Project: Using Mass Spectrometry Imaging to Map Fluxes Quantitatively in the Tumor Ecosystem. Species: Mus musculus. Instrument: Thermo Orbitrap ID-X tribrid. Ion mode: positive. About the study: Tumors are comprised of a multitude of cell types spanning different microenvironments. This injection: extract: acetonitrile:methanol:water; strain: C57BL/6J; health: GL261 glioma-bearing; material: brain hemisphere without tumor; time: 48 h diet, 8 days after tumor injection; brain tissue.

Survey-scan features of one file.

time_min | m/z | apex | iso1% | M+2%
7.43 | 283.019 | 2.1e4 | - | -
7.43 | 562.155 | 2.0e4 | - | -
7.43 | 190.107 | 1.8e4 | - | -
7.43 | 158.154 | 1.6e4 | - | -
7.43 | 134.045 | 1.1e4 | - | -
7.43 | 120.065 | 1.1e4 | - | -
7.43 | 86.096 | 1.0e4 | - | -
7.43 | 731.607 | 1.0e4 | - | -
7.43 | 219.027 | 1.0e4 | - | -
7.43 | 243.026 | 9.8e3 | - | -
7.43 | 316.904 | 7.3e3 | - | -
7.43 | 152.056 | 6.2e3 | - | -
7.43 | 389.132 | 5.9e3 | - | -
7.43 | 254.939 | 5.1e3 | - | -
7.43 | 118.086 | 4.8e3 | - | -
7.43 | 110.060 | 4.7e3 | - | -
7.43 | 284.080 | 4.7e3 | - | -
7.43 | 198.037 | 3.9e3 | - | -
7.43 | 120.081 | 3.9e3 | - | -
7.43 | 359.946 | 3.0e3 | - | -
7.43 | 99.044 | 2.9e3 | - | -
7.46 | 83.060 | 1.5e4 | - | -
7.46 | 95.060 | 1.1e4 | - | -
7.46 | 285.121 | 9.6e3 | - | -
7.46 | 588.087 | 9.5e3 | - | -
7.46 | 277.053 | 7.9e3 | - | -
7.46 | 123.100 | 7.5e3 | - | -
7.46 | 89.060 | 7.3e3 | - | -
7.46 | 665.583 | 6.2e3 | - | -
7.46 | 380.858 | 6.1e3 | - | -
7.46 | 605.011 | 5.3e3 | - | -
7.46 | 461.885 | 4.4e3 | - | -
7.46 | 189.123 | 4.0e3 | - | -
7.46 | 319.063 | 3.8e3 | - | -
7.46 | 440.825 | 3.7e3 | - | -
7.49 | 346.041 | 3.7e4 | - | -
7.49 | 469.050 | 1.6e4 | - | -
7.49 | 173.477 | 1.4e4 | - | -
7.49 | 93.045 | 1.1e4 | - | -
7.49 | 121.086 | 1.1e4 | - | -
7.49 | 114.091 | 9.5e3 | - | -
7.49 | 191.066 | 7.8e3 | - | -
7.49 | 103.075 | 6.0e3 | - | -
7.49 | 507.035 | 5.8e3 | - | -
7.49 | 72.081 | 5.3e3 | - | -
7.49 | 356.887 | 4.5e3 | - | -
7.49 | 262.907 | 4.2e3 | - | -
7.49 | 132.065 | 4.2e3 | - | -
7.49 | 329.157 | 3.8e3 | - | -
7.49 | 185.990 | 3.6e3 | - | -
7.49 | 241.985 | 3.5e3 | - | -
7.49 | 298.097 | 3.4e3 | - | -
7.49 | 112.076 | 3.3e3 | - | -
7.49 | 299.110 | 2.3e3 | - | -
7.52 | 123.964 | 9.3e3 | - | -
7.52 | 300.892 | 9.0e3 | - | -
7.52 | 262.140 | 8.7e3 | - | -
7.52 | 84.081 | 8.6e3 | - | -
7.52 | 116.071 | 8.1e3 | - | -
7.52 | 304.162 | 7.6e3 | - | -
7.52 | 338.886 | 5.7e3 | - | -
7.52 | 106.052 | 5.4e3 | - | -
7.52 | 90.021 | 4.6e3 | - | -
7.52 | 116.037 | 3.1e3 | - | -
7.52 | 360.868 | 3.1e3 | - | -
7.52 | 126.066 | 2.6e3 | - | -
7.52 | 128.082 | 2.4e3 | - | -
7.52 | 147.113 | 2.4e3 | - | -
7.56 | 156.075 | 1.9e4 | - | -
7.56 | 219.005 | 1.7e4 | - | -
7.56 | 142.948 | 1.2e4 | - | -
7.56 | 233.144 | 8.8e3 | - | -
7.56 | 313.029 | 8.6e3 | - | -
7.56 | 74.096 | 8.3e3 | - | -
7.56 | 170.092 | 7.8e3 | - | -
7.56 | 273.037 | 7.6e3 | - | -
7.56 | 188.070 | 7.6e3 | - | -
7.56 | 330.073 | 7.2e3 | - | -
7.56 | 100.112 | 4.2e3 | - | -
7.56 | 290.084 | 4.0e3 | - | -
7.56 | 131.046 | 2.3e3 | - | -
7.59 | 303.048 | 1.7e4 | - | -
7.59 | 223.075 | 1.5e4 | - | -
7.59 | 255.131 | 1.0e4 | - | -
7.59 | 343.040 | 9.3e3 | - | -
7.59 | 403.232 | 2.9e3 | - | -
7.62 | 245.027 | 2.3e4 | - | -
7.62 | 144.100 | 2.0e4 | - | -
7.62 | 84.081 | 1.9e4 | - | -
7.62 | 114.091 | 1.4e4 | - | -
7.62 | 145.134 | 1.1e4 | - | -
7.62 | 346.124 | 7.3e3 | - | -
7.62 | 128.953 | 6.2e3 | - | -
7.62 | 91.054 | 5.9e3 | - | -
7.62 | 276.155 | 5.8e3 | - | -
7.62 | 97.065 | 3.7e3 | - | -
7.65 | 589.044 | 3.8e4 | 21 | -
7.65 | 268.104 | 3.0e4 | 10 | -
7.65 | 567.063 | 1.9e4 | - | -
7.65 | 422.036 | 1.6e4 | - | -
7.65 | 611.026 | 1.2e4 | - | -
7.65 | 219.134 | 1.0e4 | - | -
7.65 | 199.180 | 7.1e3 | - | -
7.65 | 97.028 | 6.1e3 | - | -
7.65 | 502.987 | 5.7e3 | - | -
7.65 | 160.097 | 5.5e3 | - | -
7.65 | 665.039 | 5.2e3 | - | -
7.65 | 427.378 | 3.8e3 | - | -
7.65 | 228.196 | 2.1e3 | - | -
7.69 | 79.041 | 2.6e4 | - | -
7.69 | 92.037 | 2.5e4 | - | -
7.69 | 144.980 | 2.2e4 | - | -
7.69 | 104.069 | 2.0e4 | - | -
7.69 | 240.142 | 4.3e3 | - | -
7.69 | 618.073 | 3.4e3 | - | -
7.69 | 141.051 | 2.9e3 | - | -
7.69 | 258.144 | 2.8e3 | - | -
7.69 | 137.065 | 2.3e3 | - | -
7.72 | 442.043 | 4.8e4 | 11 | -
7.72 | 291.130 | 4.8e4 | 11 | -
7.72 | 152.055 | 4.7e4 | - | -
7.72 | 749.105 | 2.9e4 | 23 | -
7.72 | 122.095 | 2.3e4 | - | -
7.72 | 190.107 | 1.8e4 | - | -
7.72 | 540.030 | 1.4e4 | - | -
7.72 | 787.090 | 9.5e3 | - | -
7.72 | 505.085 | 7.9e3 | - | -
7.72 | 562.011 | 7.1e3 | - | -
7.72 | 565.973 | 6.7e3 | - | -
7.72 | 153.041 | 6.2e3 | - | -
7.72 | 771.087 | 5.4e3 | - | -
7.72 | 239.135 | 4.5e3 | - | -
7.72 | 666.585 | 4.4e3 | - | -
7.72 | 262.046 | 4.0e3 | - | -
7.72 | 214.253 | 3.2e3 | - | -
7.72 | 623.958 | 3.2e3 | - | -
7.72 | 332.185 | 2.8e3 | - | -
7.72 | 198.149 | 2.3e3 | - | -
7.72 | 159.157 | 2.2e3 | - | -
7.75 | 408.029 | 2.8e4 | - | -
7.75 | 427.095 | 1.9e4 | - | -
7.75 | 402.021 | 1.2e4 | - | -
7.75 | 522.009 | 8.6e3 | - | -
7.75 | 185.077 | 7.0e3 | - | -
7.75 | 106.052 | 6.6e3 | - | -
7.75 | 424.003 | 3.9e3 | - | -
7.75 | 193.133 | 3.5e3 | - | -
7.75 | 188.176 | 3.3e3 | - | -
7.75 | 126.066 | 2.9e3 | - | -
7.75 | 147.984 | 2.7e3 | - | -
7.78 | 464.025 | 1.9e4 | - | -
7.78 | 88.076 | 1.3e4 | - | -
7.78 | 543.991 | 1.2e4 | - | -
7.78 | 90.055 | 1.1e4 | - | -
7.78 | 106.086 | 1.1e4 | - | -
7.78 | 123.964 | 1.0e4 | - | -
7.78 | 121.086 | 1.0e4 | - | -
7.78 | 506.006 | 9.3e3 | - | -
7.78 | 170.092 | 8.6e3 | - | -
7.78 | 89.060 | 8.1e3 | - | -
7.78 | 86.096 | 7.4e3 | - | -
7.78 | 198.185 | 5.4e3 | - | -
7.78 | 99.055 | 5.3e3 | - | -
7.78 | 232.140 | 5.2e3 | - | -
7.78 | 139.050 | 5.0e3 | - | -
7.78 | 277.089 | 4.7e3 | - | -
7.78 | 279.155 | 4.7e3 | - | -
7.78 | 198.124 | 4.0e3 | - | -
7.78 | 115.123 | 3.8e3 | - | -
7.78 | 408.107 | 3.6e3 | - | -
7.78 | 365.207 | 3.1e3 | - | -
7.78 | 69.033 | 2.6e3 | - | -
7.81 | 123.055 | 4.1e4 | 8 | -
7.81 | 158.154 | 2.2e4 | - | -
7.81 | 83.060 | 2.2e4 | - | -
7.81 | 110.070 | 1.8e4 | - | -
7.81 | 538.084 | 1.3e4 | - | -
7.81 | 95.060 | 1.1e4 | - | -
7.81 | 128.953 | 9.1e3 | - | -
7.81 | 120.066 | 7.5e3 | - | -
7.81 | 124.087 | 6.4e3 | - | -
7.81 | 195.123 | 5.2e3 | - | -
7.81 | 103.075 | 4.7e3 | - | -
7.81 | 486.006 | 4.3e3 | - | -
7.81 | 158.960 | 3.8e3 | - | -
7.81 | 74.060 | 3.6e3 | - | -
7.81 | 97.991 | 3.6e3 | - | -
7.81 | 299.110 | 3.2e3 | - | -
7.81 | 112.087 | 2.2e3 | - | -
7.85 | 213.073 | 2.6e4 | 11 | -
7.85 | 202.228 | 1.7e4 | - | -
7.85 | 98.984 | 1.5e4 | - | -
7.85 | 93.040 | 1.5e4 | - | -
7.85 | 142.948 | 9.7e3 | - | -
7.85 | 132.102 | 9.0e3 | - | -
7.85 | 164.930 | 7.5e3 | - | -
7.85 | 426.991 | 7.4e3 | - | -
7.85 | 261.121 | 6.1e3 | - | -
7.85 | 203.139 | 4.9e3 | - | -
7.85 | 109.076 | 3.9e3 | - | -
7.85 | 814.145 | 3.6e3 | - | -
7.85 | 255.100 | 2.6e3 | - | -
7.88 | 305.001 | 1.8e4 | - | -
7.88 | 220.925 | 1.5e4 | - | -
7.88 | 278.125 | 1.2e4 | - | -
7.88 | 123.080 | 7.4e3 | - | -
7.88 | 72.081 | 6.9e3 | - | -
7.88 | 128.071 | 6.0e3 | - | -
7.88 | 111.055 | 5.9e3 | - | -
7.88 | 621.819 | 5.2e3 | - | -
7.88 | 127.039 | 5.1e3 | - | -
7.88 | 298.902 | 4.8e3 | - | -
7.88 | 276.921 | 4.0e3 | - | -
7.88 | 360.868 | 2.6e3 | - | -
7.91 | 283.019 | 4.8e4 | 6 | -
7.91 | 299.085 | 2.7e4 | - | -
7.91 | 80.049 | 2.3e4 | - | -
7.91 | 81.044 | 2.2e4 | - | -
7.91 | 93.045 | 1.7e4 | - | -
7.91 | 243.074 | 1.6e4 | - | -
7.91 | 621.444 | 1.5e4 | - | -
7.91 | 339.014 | 1.3e4 | - | -
7.91 | 145.134 | 1.0e4 | - | -
7.91 | 375.115 | 1.0e4 | - | -
7.91 | 360.996 | 1.0e4 | - | -
7.91 | 131.118 | 9.6e3 | - | -
7.91 | 265.056 | 8.4e3 | - | -
7.91 | 507.989 | 8.1e3 | - | -
7.91 | 303.032 | 7.2e3 | - | -
7.91 | 188.070 | 7.1e3 | - | -
7.91 | 260.076 | 6.8e3 | - | -
7.91 | 278.063 | 6.4e3 | - | -
7.91 | 290.098 | 5.7e3 | - | -
7.91 | 133.063 | 5.2e3 | - | -
7.91 | 382.978 | 4.7e3 | - | -
7.91 | 320.109 | 4.7e3 | - | -
7.91 | 111.075 | 4.6e3 | - | -
7.91 | 194.117 | 4.0e3 | - | -
7.91 | 108.068 | 3.5e3 | - | -
7.91 | 203.183 | 3.4e3 | - | -
7.91 | 437.000 | 3.2e3 | - | -
7.91 | 202.177 | 2.5e3 | - | -
7.94 | 263.087 | 2.2e4 | - | -
7.94 | 121.966 | 1.9e4 | - | -
7.94 | 90.091 | 1.7e4 | - | -
7.94 | 621.695 | 9.8e3 | - | -
7.94 | 589.952 | 9.2e3 | - | -
7.94 | 828.090 | 7.8e3 | 126 | -
7.94 | 226.180 | 6.3e3 | - | -
7.94 | 242.907 | 5.8e3 | - | -
7.94 | 125.107 | 5.1e3 | - | -
7.94 | 285.069 | 4.7e3 | - | -
7.94 | 193.143 | 3.7e3 | - | -
7.94 | 126.091 | 3.1e3 | - | -
7.94 | 111.080 | 3.0e3 | - | -
7.94 | 144.927 | 2.6e3 | - | -
7.97 | 529.985 | 3.7e4 | 14 | -
7.97 | 138.091 | 1.9e4 | - | -
7.97 | 529.972 | 1.5e4 | - | -
7.97 | 128.954 | 1.5e4 | - | -
7.97 | 567.970 | 1.0e4 | - | -
7.97 | 551.967 | 9.4e3 | - | -
7.97 | 589.010 | 7.7e3 | - | -
7.97 | 132.056 | 5.8e3 | - | -
7.97 | 545.950 | 4.8e3 | - | -
7.97 | 551.954 | 4.7e3 | - | -
7.97 | 333.058 | 3.2e3 | - | -
8.01 | 242.642 | 3.4e4 | 24 | -
8.01 | 744.083 | 3.2e4 | 20 | -
8.01 | 234.077 | 2.6e4 | - | -
8.01 | 123.100 | 6.4e3 | - | -
8.01 | 213.070 | 2.5e3 | - | -
8.04 | 259.042 | 2.0e4 | - | -
8.04 | 249.072 | 1.4e4 | - | -
8.04 | 205.118 | 1.2e4 | - | -
8.04 | 827.922 | 1.0e4 | 165 | -
8.04 | 710.507 | 8.2e3 | - | -
8.04 | 710.651 | 4.6e3 | - | -
8.04 | 154.086 | 3.4e3 | - | -
8.07 | 327.072 | 3.2e4 | 31 | -
8.07 | 238.038 | 2.6e4 | - | -
8.07 | 710.078 | 2.4e4 | - | -
8.07 | 198.953 | 1.3e4 | - | -
8.07 | 250.051 | 5.0e3 | - | -
8.07 | 275.037 | 3.4e3 | - | -
8.10 | 709.935 | 2.1e4 | - | -
8.10 | 187.000 | 2.0e4 | - | -
8.10 | 173.478 | 1.9e4 | - | -
8.10 | 151.075 | 1.6e4 | - | -
8.10 | 621.569 | 1.0e4 | - | -
8.10 | 286.960 | 9.4e3 | - | -
8.10 | 371.044 | 7.4e3 | - | -
8.10 | 140.995 | 7.2e3 | - | -
8.10 | 72.081 | 6.6e3 | - | -
8.10 | 170.092 | 5.5e3 | - | -
8.10 | 160.097 | 5.0e3 | - | -
8.10 | 252.946 | 4.3e3 | - | -
8.10 | 75.010 | 2.9e3 | - | -
8.10 | 239.135 | 2.7e3 | - | -
8.10 | 127.050 | 2.3e3 | - | -
8.14 | 84.044 | 4.2e4 | - | -
8.14 | 287.087 | 2.9e4 | 13 | -
8.14 | 349.062 | 2.6e4 | - | -
8.14 | 538.168 | 2.4e4 | - | -
8.14 | 104.037 | 2.3e4 | - | -
8.14 | 709.792 | 2.1e4 | - | -
8.14 | 102.055 | 2.0e4 | - | -
8.14 | 269.077 | 2.0e4 | - | -
8.14 | 710.221 | 1.8e4 | - | -
8.14 | 208.982 | 1.8e4 | - | -
8.14 | 350.156 | 1.8e4 | - | -
8.14 | 408.161 | 1.7e4 | - | -
8.14 | 190.107 | 1.6e4 | - | -
8.14 | 609.189 | 1.6e4 | 28 | -
8.14 | 158.154 | 1.5e4 | - | -
8.14 | 158.045 | 1.4e4 | - | -
8.14 | 710.364 | 1.2e4 | - | -
8.14 | 621.194 | 1.2e4 | - | -
8.14 | 241.082 | 1.1e4 | - | -
8.14 | 264.978 | 1.1e4 | - | -
8.14 | 95.060 | 1.0e4 | - | -
8.14 | 621.319 | 1.0e4 | - | -
8.14 | 131.118 | 9.7e3 | - | -
8.14 | 447.029 | 9.4e3 | - | -
8.14 | 116.071 | 9.1e3 | - | -
8.14 | 103.075 | 9.0e3 | - | -
8.14 | 363.151 | 9.0e3 | - | -
8.14 | 90.055 | 8.8e3 | - | -
8.14 | 88.039 | 7.1e3 | - | -
8.14 | 404.025 | 7.1e3 | - | -
8.14 | 198.185 | 6.8e3 | - | -
8.14 | 91.054 | 6.7e3 | - | -
8.14 | 106.053 | 6.5e3 | - | -
8.14 | 145.986 | 5.4e3 | - | -
8.14 | 475.204 | 5.2e3 | - | -
8.14 | 365.036 | 4.9e3 | - | -
8.14 | 100.112 | 4.0e3 | - | -
8.14 | 80.024 | 3.6e3 | - | -
8.14 | 469.011 | 3.6e3 | - | -
8.14 | 828.757 | 2.9e3 | - | -
8.14 | 427.378 | 2.8e3 | - | -
8.17 | 319.064 | 3.3e4 | - | -
8.17 | 136.062 | 2.5e4 | - | -
8.17 | 230.964 | 1.2e4 | - | -
8.17 | 168.102 | 9.0e3 | - | -
8.17 | 289.053 | 9.0e3 | - | -
8.17 | 709.649 | 8.3e3 | - | -
8.17 | 262.140 | 6.7e3 | - | -
8.17 | 100.076 | 6.1e3 | - | -
8.17 | 191.091 | 5.1e3 | - | -
8.17 | 279.071 | 4.9e3 | - | -
8.17 | 96.044 | 4.3e3 | - | -
8.17 | 472.192 | 4.2e3 | - | -
8.17 | 149.023 | 4.1e3 | - | -
8.17 | 539.122 | 3.9e3 | - | -
8.17 | 204.089 | 3.0e3 | - | -
8.17 | 115.050 | 2.2e3 | - | -
8.20 | 198.953 | 4.8e4 | - | -
8.20 | 151.075 | 4.6e4 | 8 | -
8.20 | 669.079 | 2.0e4 | 28 | 42
8.20 | 635.141 | 1.7e4 | - | -
8.20 | 259.092 | 1.0e4 | - | -
8.20 | 377.069 | 7.1e3 | - | -
8.20 | 86.096 | 6.1e3 | - | -
8.20 | 354.908 | 6.0e3 | - | -
8.20 | 290.146 | 5.3e3 | - | -
8.20 | 222.149 | 4.5e3 | - | -
8.20 | 125.071 | 4.1e3 | - | -
8.23 | 307.083 | 3.2e4 | 32 | -
8.23 | 220.935 | 2.2e4 | - | -
8.23 | 276.930 | 1.9e4 | - | -
8.23 | 258.920 | 1.3e4 | - | -
8.23 | 590.090 | 9.7e3 | - | -
8.23 | 314.915 | 8.7e3 | - | -
8.23 | 362.964 | 8.1e3 | - | -
8.23 | 103.075 | 7.3e3 | - | -
8.23 | 134.045 | 6.7e3 | - | -
8.23 | 120.066 | 5.7e3 | - | -
8.23 | 438.855 | 5.3e3 | - | -
8.23 | 124.087 | 4.5e3 | - | -
8.26 | 98.984 | 4.1e4 | - | -
8.26 | 138.091 | 1.8e4 | - | -
8.26 | 178.975 | 1.2e4 | - | -
8.26 | 253.965 | 1.1e4 | - | -
8.26 | 145.134 | 1.0e4 | - | -
8.26 | 89.115 | 7.5e3 | - | -
8.26 | 123.100 | 7.3e3 | - | -
8.26 | 236.934 | 6.0e3 | - | -
8.26 | 130.086 | 5.5e3 | - | -
8.26 | 291.082 | 3.6e3 | - | -
8.26 | 140.082 | 2.1e3 | - | -
8.30 | 158.959 | 3.4e4 | - | -
8.30 | 245.077 | 1.3e4 | - | -
8.30 | 111.055 | 4.6e3 | - | -
8.30 | 214.926 | 2.9e3 | - | -
8.33 | 728.809 | 2.7e4 | - | -
8.33 | 177.975 | 1.9e4 | - | -
8.33 | 97.991 | 7.3e3 | - | -
8.33 | 176.960 | 5.2e3 | - | -
8.33 | 133.063 | 4.4e3 | - | -
